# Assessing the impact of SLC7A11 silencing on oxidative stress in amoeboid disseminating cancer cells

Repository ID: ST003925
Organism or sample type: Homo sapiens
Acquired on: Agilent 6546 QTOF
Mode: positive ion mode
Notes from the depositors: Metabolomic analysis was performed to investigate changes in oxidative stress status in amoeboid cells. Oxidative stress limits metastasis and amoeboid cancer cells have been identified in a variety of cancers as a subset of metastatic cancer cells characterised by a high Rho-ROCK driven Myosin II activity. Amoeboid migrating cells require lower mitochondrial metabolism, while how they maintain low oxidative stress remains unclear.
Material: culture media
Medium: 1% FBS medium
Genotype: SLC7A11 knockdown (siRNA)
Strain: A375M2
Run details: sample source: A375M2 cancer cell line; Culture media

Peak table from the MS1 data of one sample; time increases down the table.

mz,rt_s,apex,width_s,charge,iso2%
277.113,536,7.8e3,6,-,-
197.416,536,7.2e3,6,-,-
303.069,537,4.5e4,6,1,10
479.022,537,3.8e4,9,1,-
721.144,537,3.8e4,7,1,11
162.049,537,3.2e4,6,-,-
101.070,537,2.8e4,7,-,-
1073.397,537,2.8e4,6,1,24
155.080,537,2.5e4,7,-,-
311.105,537,2.1e4,8,1,22
1057.419,537,2.1e4,6,1,43
110.059,537,1.9e4,8,-,-
743.127,537,1.8e4,7,1,-
113.070,537,1.7e4,5,-,-
771.331,537,1.5e4,6,1,32
654.983,537,1.5e4,9,1,-
501.004,537,1.5e4,9,1,-
567.175,537,1.4e4,6,1,-
267.063,537,1.4e4,8,-,-
438.195,537,1.4e4,8,1,-
1079.415,537,1.3e4,6,-,-
485.037,537,1.2e4,8,-,-
115.085,537,1.2e4,8,-,-
765.110,537,1.2e4,6,1,-
443.054,537,1.2e4,8,-,-
463.047,537,1.1e4,8,1,-
825.262,537,1.1e4,5,1,49
507.021,537,1.1e4,6,-,-
1007.233,537,9.5e3,6,1,-
108.080,537,9.4e3,8,-,-
1029.215,537,8.7e3,6,1,-
182.103,537,8.7e3,6,-,-
201.121,537,8.5e3,8,-,-
1067.380,537,8.3e3,6,-,-
1337.507,537,8.1e3,4,1,-
698.946,537,8.0e3,9,-,-
539.175,537,7.9e3,6,-,-
463.058,537,7.9e3,7,-,-
125.070,537,7.7e3,7,-,-
1045.394,537,7.4e3,6,1,-
